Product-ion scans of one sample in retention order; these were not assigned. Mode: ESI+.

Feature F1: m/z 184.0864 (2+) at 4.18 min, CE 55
**Vs [>50%]** 174.985,160.052,138.128,138.057,91.055,86.097,84.960,70.066,56.966
**S [15-50%]** 169.057

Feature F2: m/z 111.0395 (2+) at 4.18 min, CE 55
**Vs [>50%]** 106.005,105.004,100.025,68.953,56.966
**S [15-50%]** 105.536,98.021,86.993,70.943,69.071

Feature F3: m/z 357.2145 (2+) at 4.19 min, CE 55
**Vs [>50%]** 216.123,202.108,159.065,145.050,123.117,99.045,84.081,81.071
**S [15-50%]** 143.094,114.566

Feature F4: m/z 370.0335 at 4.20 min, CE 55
**Vs [>50%]** 202.107,145.050
**S [15-50%]** 324.217,216.124,159.066,143.094
**M [4-15%]** 228.123,203.111,184.134,177.023

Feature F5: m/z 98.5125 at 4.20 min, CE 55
**Vs [>50%]** 68.953,56.966
**M [4-15%]** 81.071,72.938,70.066
**W [<4%]** 90.948,87.005,71.050,67.953,56.943

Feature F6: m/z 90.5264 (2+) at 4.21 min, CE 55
**Vs [>50%]** 68.953
**S [15-50%]** 113.964,56.966
**M [4-15%]** 131.975,115.965,87.005,76.516,72.938,68.858,65.040

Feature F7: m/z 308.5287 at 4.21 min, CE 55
**Vs [>50%]** 202.108,194.966,145.050
**S [15-50%]** 304.882,216.123,203.204,159.065,143.094
**M [4-15%]** 304.861,203.110

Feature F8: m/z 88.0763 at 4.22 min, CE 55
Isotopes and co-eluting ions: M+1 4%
**Vs [>50%]** 88.076
**W [<4%]** 70.066,67.953,66.953,61.029,60.958

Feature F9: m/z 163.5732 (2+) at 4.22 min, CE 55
**Vs [>50%]** 139.982,135.044,133.029,116.967,95.050
**S [15-50%]** 120.081,91.055,80.946,79.055,56.966

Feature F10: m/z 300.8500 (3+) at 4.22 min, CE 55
**Vs [>50%]** 202.108,145.050,123.117,120.058,81.071
**S [15-50%]** 283.108,211.086,185.071,142.123,84.081

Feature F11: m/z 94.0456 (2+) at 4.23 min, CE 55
**Vs [>50%]** 148.969,130.958,121.958,91.002
**S [15-50%]** 171.985,150.966,132.956,92.000,90.532,67.055

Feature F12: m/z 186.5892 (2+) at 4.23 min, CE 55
**Vs [>50%]** 165.139,161.070,56.966
**S [15-50%]** 176.013,152.065,97.008,88.022,86.097,70.066,55.935

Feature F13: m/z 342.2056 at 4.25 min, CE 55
**Vs [>50%]** 202.108,145.050
**S [15-50%]** 216.123,194.966,159.066,143.094,123.117
**M [4-15%]** 304.874,229.155,228.123

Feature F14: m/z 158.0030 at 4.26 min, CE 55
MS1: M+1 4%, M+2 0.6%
**Vs [>50%]** 125.003,97.008
**S [15-50%]** 106.992,78.998
**M [4-15%]** 148.019,130.008,120.024
**W [<4%]** 102.014,63.003,60.987

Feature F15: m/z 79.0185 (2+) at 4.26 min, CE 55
**Vs [>50%]** 97.008
**S [15-50%]** 56.966
**M [4-15%]** 120.024,95.050,76.516,67.511,60.987
**W [<4%]** 88.024,85.521,79.019

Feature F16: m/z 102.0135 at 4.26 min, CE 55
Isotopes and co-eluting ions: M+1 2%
**Vs [>50%]** 97.008
**S [15-50%]** 78.998
**M [4-15%]** 60.987
**W [<4%]** 102.013

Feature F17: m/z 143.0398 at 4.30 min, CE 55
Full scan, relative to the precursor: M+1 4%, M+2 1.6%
**Vs [>50%]** 120.024,97.008
**S [15-50%]** 138.034,78.998,60.987
**M [4-15%]** 128.017,102.014

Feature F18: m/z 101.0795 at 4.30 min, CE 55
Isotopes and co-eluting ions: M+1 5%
**Vs [>50%]** 97.008
**S [15-50%]** 101.080,78.998
**M [4-15%]** 69.034,60.987,58.030
**W [<4%]** 98.061,82.066

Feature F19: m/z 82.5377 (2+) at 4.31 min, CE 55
**Vs [>50%]** 71.030
**S [15-50%]** 100.025,82.538,80.035,56.966
**M [4-15%]** 148.969,72.029,71.530,67.511,55.055

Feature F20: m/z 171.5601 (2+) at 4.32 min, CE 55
**Vs [>50%]** 97.008,72.045
**S [15-50%]** 144.081,138.057,130.008,120.024,91.055,89.072,83.086,56.966

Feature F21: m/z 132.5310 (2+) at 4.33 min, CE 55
**Vs [>50%]** 122.020,104.908,97.008,86.097
**S [15-50%]** 207.487,123.955,120.024,99.004,82.929,78.998

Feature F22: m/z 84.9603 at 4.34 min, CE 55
**Vs [>50%]** 84.960,56.966
**S [15-50%]** 71.953
**W [<4%]** 74.976,69.034,67.055,66.050,56.050

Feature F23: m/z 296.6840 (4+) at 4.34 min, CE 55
**Vs [>50%]** 202.108,145.050,84.960
**S [15-50%]** 299.062,287.145,143.094,123.117,120.058,102.092,84.081

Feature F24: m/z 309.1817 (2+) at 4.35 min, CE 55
**Vs [>50%]** 202.108,145.050,123.117,120.058,84.081,81.071
**S [15-50%]** 194.967,159.065,102.092,99.045

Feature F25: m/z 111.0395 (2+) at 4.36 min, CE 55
**Vs [>50%]** 105.004,68.953
**S [15-50%]** 208.178,106.005,105.537,100.025,98.021,96.531,86.994,56.966

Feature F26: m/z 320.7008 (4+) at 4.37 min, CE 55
**Vs [>50%]** 297.130,287.145,208.955,202.108,193.134,145.050,123.117
**S [15-50%]** 216.123,208.055,114.566

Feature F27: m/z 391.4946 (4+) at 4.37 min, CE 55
**Vs [>50%]** 202.108,149.024,145.050
**S [15-50%]** 289.134,216.123,159.066,123.117
**M [4-15%]** 160.055,143.094,114.566

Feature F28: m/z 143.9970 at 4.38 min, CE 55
**Vs [>50%]** 121.966,120.024,97.008,84.960,62.930
**S [15-50%]** 138.034,78.998
**M [4-15%]** 114.854,103.956

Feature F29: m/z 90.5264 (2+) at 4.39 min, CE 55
**Vs [>50%]** 68.953
**S [15-50%]** 113.964,56.966
**M [4-15%]** 131.974,115.964,87.005,72.938,67.511,65.039,61.057

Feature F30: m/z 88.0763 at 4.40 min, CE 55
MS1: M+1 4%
**Vs [>50%]** 88.076
**W [<4%]** 80.970,80.916,80.914,70.066,69.071,61.029

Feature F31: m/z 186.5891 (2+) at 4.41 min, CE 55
**Vs [>50%]** 165.139,56.966
**S [15-50%]** 225.055,163.573,161.070,152.065,98.061,88.022,86.097,70.066

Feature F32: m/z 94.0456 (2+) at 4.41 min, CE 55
**Vs [>50%]** 148.969,130.958,121.958,91.002
**S [15-50%]** 150.966,132.956,104.908,91.482,91.055,67.055

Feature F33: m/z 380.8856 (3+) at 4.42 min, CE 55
**Vs [>50%]** 202.108,145.050,99.045
**S [15-50%]** 216.123,159.065,123.117,114.566,102.092,84.081,81.071

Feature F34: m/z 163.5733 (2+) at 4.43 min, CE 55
**Vs [>50%]** 139.982,135.044,133.029,116.967,95.050,56.966
**S [15-50%]** 120.081,91.055,80.946,70.066

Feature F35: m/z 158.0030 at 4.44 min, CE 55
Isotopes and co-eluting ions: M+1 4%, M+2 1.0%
**Vs [>50%]** 125.003,97.008
**S [15-50%]** 106.992,78.998
**M [4-15%]** 148.019,120.024
**W [<4%]** 130.008,102.014,60.987,55.935

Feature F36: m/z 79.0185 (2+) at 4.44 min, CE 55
**Vs [>50%]** 97.008
**S [15-50%]** 56.966
**M [4-15%]** 120.024,76.516,67.511,60.987
**W [<4%]** 95.050,79.019,72.938,60.045

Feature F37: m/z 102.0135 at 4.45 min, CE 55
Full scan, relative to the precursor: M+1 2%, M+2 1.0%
**Vs [>50%]** 97.008
**S [15-50%]** 78.998
**M [4-15%]** 60.987
**W [<4%]** 102.014

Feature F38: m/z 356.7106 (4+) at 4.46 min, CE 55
**Vs [>50%]** 216.123,202.108,159.065,145.050,143.094,123.117,99.045
**S [15-50%]** 199.055,114.566,102.092

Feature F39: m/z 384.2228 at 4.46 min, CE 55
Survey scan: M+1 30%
**Vs [>50%]** 304.880,289.134,269.108,207.848,160.055,145.050,102.092,99.045,84.081,81.071

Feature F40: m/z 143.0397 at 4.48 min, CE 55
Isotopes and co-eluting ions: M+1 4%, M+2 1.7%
**Vs [>50%]** 120.024,97.008
**S [15-50%]** 138.034,78.998,60.987
**M [4-15%]** 143.040,84.960,65.888

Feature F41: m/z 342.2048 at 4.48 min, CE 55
**Vs [>50%]** 202.108,194.966,145.050
**S [15-50%]** 216.123,207.282,159.065,143.094,124.121,123.117
**M [4-15%]** 227.139

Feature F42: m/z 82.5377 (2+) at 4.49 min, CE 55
**Vs [>50%]** 71.030,56.966
**S [15-50%]** 100.025,82.538,80.035
**M [4-15%]** 121.958,76.516,72.029,67.511,55.055

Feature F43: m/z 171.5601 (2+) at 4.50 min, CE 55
**Vs [>50%]** 97.008,72.045
**S [15-50%]** 160.052,144.081,138.057,120.024,91.055,89.072,78.998,56.966

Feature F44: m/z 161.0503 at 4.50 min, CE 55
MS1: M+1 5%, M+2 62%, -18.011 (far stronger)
**Vs [>50%]** 138.034
**S [15-50%]** 161.051
**M [4-15%]** 120.081,120.024,118.065,97.008,91.055,56.966
**W [<4%]** 114.971,78.998

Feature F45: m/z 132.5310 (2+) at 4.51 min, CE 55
**Vs [>50%]** 203.759,122.020,104.908,99.004,97.008,86.097
**S [15-50%]** 203.747,123.955,105.070,82.929

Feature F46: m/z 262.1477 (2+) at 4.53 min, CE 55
**Vs [>50%]** 120.058
**S [15-50%]** 123.117,122.055,120.081,81.071
**M [4-15%]** 136.076,121.061,80.027,70.066,63.000

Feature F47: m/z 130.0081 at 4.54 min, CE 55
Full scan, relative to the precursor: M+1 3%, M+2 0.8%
**Vs [>50%]** 97.008
**S [15-50%]** 120.024,78.998
**M [4-15%]** 60.987
**W [<4%]** 130.008,125.003,103.055,102.013,88.113,71.930

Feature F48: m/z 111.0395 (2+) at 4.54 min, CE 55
**Vs [>50%]** 68.953
**S [15-50%]** 208.239,107.026,106.004,105.004,100.025,98.021,86.993,70.943,55.055

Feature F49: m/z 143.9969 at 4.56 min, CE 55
**Vs [>50%]** 121.966,120.024,97.008,84.960,62.930
**S [15-50%]** 138.034,130.060,97.011,78.998

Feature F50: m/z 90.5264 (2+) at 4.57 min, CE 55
**Vs [>50%]** 68.953
**S [15-50%]** 113.964,56.966
**M [4-15%]** 131.974,115.965,98.513,87.005,76.516,72.938,65.039

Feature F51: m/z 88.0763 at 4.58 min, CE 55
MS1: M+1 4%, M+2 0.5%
**Vs [>50%]** 88.076
**W [<4%]** 70.066

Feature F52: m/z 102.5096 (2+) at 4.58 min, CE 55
**Vs [>50%]** 97.008
**S [15-50%]** 120.024,78.998
**M [4-15%]** 60.987
**W [<4%]** 143.040

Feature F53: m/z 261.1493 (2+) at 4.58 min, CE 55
**Vs [>50%]** 120.058
**S [15-50%]** 123.117,120.081,81.071
**M [4-15%]** 146.073,136.076,122.055,80.027,70.066,63.000

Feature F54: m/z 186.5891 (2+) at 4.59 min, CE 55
**Vs [>50%]** 165.139,161.070,56.966
**S [15-50%]** 225.055,200.059,172.578,163.573,152.065,86.097,70.066

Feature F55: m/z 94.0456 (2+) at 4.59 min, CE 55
**Vs [>50%]** 148.969,130.959,121.958
**S [15-50%]** 171.985,150.966,132.955,123.955,102.510,91.002,67.055

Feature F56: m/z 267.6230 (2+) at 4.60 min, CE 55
**Vs [>50%]** 301.086,193.134,138.034,70.066,56.966
**S [15-50%]** 319.097,240.081,208.091,86.097,72.082

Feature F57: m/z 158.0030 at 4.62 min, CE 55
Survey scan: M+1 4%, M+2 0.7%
**Vs [>50%]** 125.003,97.008
**S [15-50%]** 106.992,78.998
**M [4-15%]** 120.024,60.987
**W [<4%]** 148.019,130.008,102.014,63.003

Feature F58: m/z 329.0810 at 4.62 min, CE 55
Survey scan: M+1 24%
**Vs [>50%]** 301.086
**S [15-50%]** 319.097,199.055,172.028,84.960
**M [4-15%]** 324.102,181.045,177.023,160.055,154.018

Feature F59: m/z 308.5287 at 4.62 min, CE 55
**Vs [>50%]** 202.108,145.050
**S [15-50%]** 236.051,216.123,179.061,159.065,143.094
**M [4-15%]** 225.035,188.105,137.060

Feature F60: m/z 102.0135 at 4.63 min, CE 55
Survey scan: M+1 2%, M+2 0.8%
**Vs [>50%]** 97.008
**S [15-50%]** 78.998
**M [4-15%]** 60.987
**W [<4%]** 102.014

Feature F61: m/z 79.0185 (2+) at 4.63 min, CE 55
**Vs [>50%]** 97.008
**S [15-50%]** 56.966
**M [4-15%]** 120.024,95.050,76.516,67.511,60.987
**W [<4%]** 113.964,102.014,79.022

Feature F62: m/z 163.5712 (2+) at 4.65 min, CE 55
**Vs [>50%]** 139.982,135.044,133.029,116.967,91.055,56.966
**S [15-50%]** 138.057,121.958,95.050,70.066

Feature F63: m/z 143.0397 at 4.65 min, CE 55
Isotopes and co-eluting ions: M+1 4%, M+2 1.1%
**Vs [>50%]** 138.034,120.024,97.008
**S [15-50%]** 78.998
**M [4-15%]** 102.013,60.987

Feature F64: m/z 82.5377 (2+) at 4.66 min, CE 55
**Vs [>50%]** 71.030,56.966
**S [15-50%]** 100.025,82.538,80.035,67.511
**M [4-15%]** 121.958,72.029,71.530,55.055

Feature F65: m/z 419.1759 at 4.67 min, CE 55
**Vs [>50%]** 289.135,160.055
**S [15-50%]** 391.180,304.871,287.118,271.123,269.108,253.113,158.040,70.066

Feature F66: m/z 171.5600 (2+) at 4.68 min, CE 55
**Vs [>50%]** 144.081,97.008
**S [15-50%]** 160.052,138.057,120.024,91.055,89.072,83.086,72.045,56.966

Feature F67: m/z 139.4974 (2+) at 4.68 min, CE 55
**Vs [>50%]** 174.985,116.967
**S [15-50%]** 204.495,116.972,94.066,73.029,69.034,67.055
**M [4-15%]** 204.506,70.980

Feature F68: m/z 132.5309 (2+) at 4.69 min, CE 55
**Vs [>50%]** 203.768,122.019,104.908,97.008,86.097
**S [15-50%]** 120.024,117.058,105.070,99.004,82.929

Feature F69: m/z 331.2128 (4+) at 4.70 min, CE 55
**Vs [>50%]** 202.108,145.050,123.117
**S [15-50%]** 304.873,216.123,203.481,143.094,102.092,101.024,99.045

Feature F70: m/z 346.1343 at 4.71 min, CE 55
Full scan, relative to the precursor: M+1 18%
**Vs [>50%]** 323.118,277.113,160.055
**S [15-50%]** 305.108,295.123,259.102,159.047
**M [4-15%]** 346.134,183.071,164.050

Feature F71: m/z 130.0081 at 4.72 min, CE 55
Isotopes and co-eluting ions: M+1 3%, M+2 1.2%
**Vs [>50%]** 97.008
**S [15-50%]** 120.024,78.998
**M [4-15%]** 60.987
**W [<4%]** 125.003,106.992,103.055,102.014,88.113,71.930

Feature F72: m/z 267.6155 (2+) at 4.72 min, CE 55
**Vs [>50%]** 138.034
**S [15-50%]** 301.086,240.081,73.029,72.081,70.066
**M [4-15%]** 223.087,120.081,84.045,56.966

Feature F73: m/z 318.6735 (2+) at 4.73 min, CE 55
**Vs [>50%]** 145.050,130.065,120.081,70.066
**S [15-50%]** 304.873,206.882,202.107,136.076,123.117,81.070

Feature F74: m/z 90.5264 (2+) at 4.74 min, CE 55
**Vs [>50%]** 68.953
**S [15-50%]** 113.964,56.966
**M [4-15%]** 115.964,87.005,77.508,72.938,68.454,65.738,65.039

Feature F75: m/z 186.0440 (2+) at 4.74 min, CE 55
**Vs [>50%]** 140.144,107.026
**S [15-50%]** 181.065,177.023,161.071,98.021,97.008,86.097,70.066,56.966

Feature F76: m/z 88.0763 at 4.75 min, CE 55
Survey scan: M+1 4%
**Vs [>50%]** 88.076
**W [<4%]** 70.066

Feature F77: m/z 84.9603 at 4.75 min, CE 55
**Vs [>50%]** 84.960,56.966
**S [15-50%]** 71.953
**W [<4%]** 69.034,67.055,62.941,56.050

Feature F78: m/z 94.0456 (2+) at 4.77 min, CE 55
**Vs [>50%]** 148.969,130.958,91.002
**S [15-50%]** 150.966,132.955,121.958,102.510,91.482,81.997,67.055

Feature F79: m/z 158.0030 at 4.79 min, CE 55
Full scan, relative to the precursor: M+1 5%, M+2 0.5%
**Vs [>50%]** 125.003,97.008
**S [15-50%]** 106.992,78.998
**M [4-15%]** 130.008,120.024
**W [<4%]** 148.018,102.014,60.987

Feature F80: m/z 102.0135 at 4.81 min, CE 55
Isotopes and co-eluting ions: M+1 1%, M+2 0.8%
**Vs [>50%]** 97.008
**S [15-50%]** 78.998
**M [4-15%]** 60.987
**W [<4%]** 102.014

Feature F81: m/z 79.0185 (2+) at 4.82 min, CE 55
**Vs [>50%]** 97.008
**S [15-50%]** 120.024,56.966
**M [4-15%]** 95.050,85.521,76.516,67.511,60.987
**W [<4%]** 88.024,79.022

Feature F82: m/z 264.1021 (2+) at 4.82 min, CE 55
**Vs [>50%]** 301.086,247.087,206.084,195.033,177.023,120.081
**S [15-50%]** 319.098,160.052,91.055,70.066

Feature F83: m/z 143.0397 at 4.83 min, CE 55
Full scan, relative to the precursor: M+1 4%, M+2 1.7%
**Vs [>50%]** 120.024,97.008
**S [15-50%]** 138.034,78.998,60.987
**M [4-15%]** 90.931,84.960,81.064,65.972,65.929

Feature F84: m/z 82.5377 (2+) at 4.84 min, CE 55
**Vs [>50%]** 71.030,56.966
**S [15-50%]** 100.025,82.538,80.035
**M [4-15%]** 148.969,121.958,72.029,71.530,55.055

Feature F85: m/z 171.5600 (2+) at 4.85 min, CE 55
**Vs [>50%]** 160.052,144.081,138.057,97.008,89.072,72.045,56.966
**S [15-50%]** 120.024,91.055,70.066

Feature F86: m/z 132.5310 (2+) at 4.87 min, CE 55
**Vs [>50%]** 122.020,104.908,97.008
**S [15-50%]** 203.765,123.955,117.058,105.070,99.004,86.097,82.929

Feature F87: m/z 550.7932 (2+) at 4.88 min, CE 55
**Vs [>50%]** 183.149,155.082,136.076
**S [15-50%]** 532.220,486.217,277.113,230.113,217.134,127.087,120.081

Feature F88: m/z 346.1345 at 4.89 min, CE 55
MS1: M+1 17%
**Vs [>50%]** 323.118,160.055
**S [15-50%]** 305.108,277.113,259.103,159.047
**M [4-15%]** 346.135,295.124,183.071,164.050

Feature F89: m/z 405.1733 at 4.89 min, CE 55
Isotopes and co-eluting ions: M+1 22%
**Vs [>50%]** 405.176,211.897,145.050,130.066,129.019,86.097,70.066,60.966,60.887,52.916

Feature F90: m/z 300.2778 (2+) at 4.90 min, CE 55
**Vs [>50%]** 58.066
**S [15-50%]** 140.144,130.065
**M [4-15%]** 304.865,235.167,209.151,202.978,199.055,174.985,81.071

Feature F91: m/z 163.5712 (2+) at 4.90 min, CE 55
**Vs [>50%]** 139.982,135.044,133.029,116.967,91.055,56.966
**S [15-50%]** 160.052,138.057,95.050,70.066

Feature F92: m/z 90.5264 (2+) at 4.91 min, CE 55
**Vs [>50%]** 68.953
**S [15-50%]** 113.964,87.005,56.966
**M [4-15%]** 131.974,115.965,76.516,72.938,67.703,65.039

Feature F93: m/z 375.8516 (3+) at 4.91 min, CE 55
**Vs [>50%]** 203.082,175.087,136.076,130.066,120.081,91.055,86.097
**S [15-50%]** 245.093,202.107,145.050

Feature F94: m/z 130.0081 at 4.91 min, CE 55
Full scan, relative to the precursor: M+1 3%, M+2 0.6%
**Vs [>50%]** 97.008
**S [15-50%]** 120.024,78.998
**M [4-15%]** 60.987
**W [<4%]** 106.993,103.055,102.014,88.113

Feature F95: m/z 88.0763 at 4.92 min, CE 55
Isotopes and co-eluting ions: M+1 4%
**Vs [>50%]** 88.076
**W [<4%]** 80.940,70.066,67.953,58.909

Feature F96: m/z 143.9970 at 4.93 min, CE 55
**Vs [>50%]** 121.967,120.024,97.008,84.960,62.930
**S [15-50%]** 138.035,78.998
**M [4-15%]** 71.049

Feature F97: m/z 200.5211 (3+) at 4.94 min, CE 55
**Vs [>50%]** 195.033,177.023,160.055,58.066
**S [15-50%]** 178.066,159.092,154.908,91.055,57.071,56.966

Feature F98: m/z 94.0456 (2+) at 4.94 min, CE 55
**Vs [>50%]** 148.969,130.958,121.958,91.002
**S [15-50%]** 171.985,150.966,132.956,123.955,91.482,67.055

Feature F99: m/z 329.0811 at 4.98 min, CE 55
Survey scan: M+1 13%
**Vs [>50%]** 301.086
**S [15-50%]** 324.102,319.097,172.028,84.960
**M [4-15%]** 283.076,177.023,169.005,160.055,154.018

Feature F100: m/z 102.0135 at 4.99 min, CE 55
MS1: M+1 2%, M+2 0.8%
**Vs [>50%]** 97.008
**S [15-50%]** 78.998
**M [4-15%]** 60.987
**W [<4%]** 102.013

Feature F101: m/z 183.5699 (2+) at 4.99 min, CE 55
**Vs [>50%]** 160.052,154.908,138.057,129.052,91.055,56.966
**S [15-50%]** 171.560,169.057,149.565,70.066

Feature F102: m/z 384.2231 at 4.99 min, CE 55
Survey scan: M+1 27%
**Vs [>50%]** 207.056,145.050,89.060,84.082,81.071,73.029,70.066
**S [15-50%]** 87.045,69.071,65.915

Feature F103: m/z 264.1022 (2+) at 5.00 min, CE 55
**Vs [>50%]** 301.086,202.636,160.052,120.081,70.066
**S [15-50%]** 319.097,206.084,91.055,57.071,56.966

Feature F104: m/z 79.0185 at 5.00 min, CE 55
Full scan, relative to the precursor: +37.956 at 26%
**Vs [>50%]** 56.966
**S [15-50%]** 76.516,67.511,60.987
**M [4-15%]** 79.022,72.938,65.775,60.045,50.173
**W [<4%]** 55.757

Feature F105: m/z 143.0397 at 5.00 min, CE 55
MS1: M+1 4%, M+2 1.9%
**Vs [>50%]** 138.035,120.024,97.008
**S [15-50%]** 78.998
**M [4-15%]** 84.960,80.940,73.004,61.045,60.987,56.966

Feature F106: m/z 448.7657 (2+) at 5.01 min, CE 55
**Vs [>50%]** 301.087,72.082,70.066
**S [15-50%]** 375.071,245.129,179.086,120.081,116.071,86.097,84.045

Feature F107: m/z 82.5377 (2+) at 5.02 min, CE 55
**Vs [>50%]** 71.030,56.966
**S [15-50%]** 100.025,82.538,80.035
**M [4-15%]** 148.969,121.958,76.516,67.511,55.055

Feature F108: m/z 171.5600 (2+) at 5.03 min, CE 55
**Vs [>50%]** 120.024,97.008,72.045
**S [15-50%]** 160.052,148.019,144.081,138.057,91.055,89.072,56.966

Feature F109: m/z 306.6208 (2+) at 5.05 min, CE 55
**Vs [>50%]** 72.082
**S [15-50%]** 358.108,324.121,244.112,235.034,160.055,130.066,120.081,70.066,55.055

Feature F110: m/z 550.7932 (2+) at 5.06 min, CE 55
**Vs [>50%]** 183.150,155.082,136.076
**S [15-50%]** 230.113,217.134,213.087,207.510,130.065,127.087,120.081

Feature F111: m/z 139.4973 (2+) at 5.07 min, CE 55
**Vs [>50%]** 174.985,116.966
**S [15-50%]** 207.288,98.898,69.034,56.966
**M [4-15%]** 116.971,96.699,94.066,57.100

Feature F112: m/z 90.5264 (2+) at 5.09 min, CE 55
**Vs [>50%]** 68.953
**S [15-50%]** 113.964,87.005,56.966
**M [4-15%]** 131.974,115.965,76.516,72.938,67.511,65.039

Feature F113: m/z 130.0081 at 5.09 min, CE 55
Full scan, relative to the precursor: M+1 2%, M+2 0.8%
**Vs [>50%]** 97.008
**S [15-50%]** 120.024,78.998
**M [4-15%]** 60.987
**W [<4%]** 125.003,103.055,102.014,88.113,71.930

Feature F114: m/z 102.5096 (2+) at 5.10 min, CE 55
**Vs [>50%]** 97.008
**S [15-50%]** 120.024,78.998
**M [4-15%]** 60.987
**W [<4%]** 143.040,99.012

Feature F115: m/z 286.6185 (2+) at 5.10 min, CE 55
**Vs [>50%]** 130.065
**S [15-50%]** 131.069
**M [4-15%]** 304.113,160.055,132.072,128.107,70.066
**W [<4%]** 244.030,170.060,72.082

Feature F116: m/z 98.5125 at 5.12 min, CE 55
**Vs [>50%]** 56.966
**S [15-50%]** 68.953
**M [4-15%]** 81.071,72.938,70.066
**W [<4%]** 90.948,87.005,71.050,67.953,56.943

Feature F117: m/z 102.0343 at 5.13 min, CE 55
**Vs [>50%]** 97.008
**S [15-50%]** 78.998
**M [4-15%]** 60.987

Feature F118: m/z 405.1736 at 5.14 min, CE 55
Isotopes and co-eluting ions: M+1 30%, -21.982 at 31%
**Vs [>50%]** 405.174,206.016,70.066
**S [15-50%]** 359.167,304.866,216.034,202.107,145.050,130.065,84.081

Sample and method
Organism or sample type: Bacteroides fragilis
MS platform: Thermo Q-Exactive HF
Sample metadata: strain: ATCC 25285; time: 24 h; method: Fmoc-derivatization-LC-HRMS; material: microbial cells; treatment: 13C-labelled inulin tracer; sample source: Bacteroides fragilis cells
Dataset: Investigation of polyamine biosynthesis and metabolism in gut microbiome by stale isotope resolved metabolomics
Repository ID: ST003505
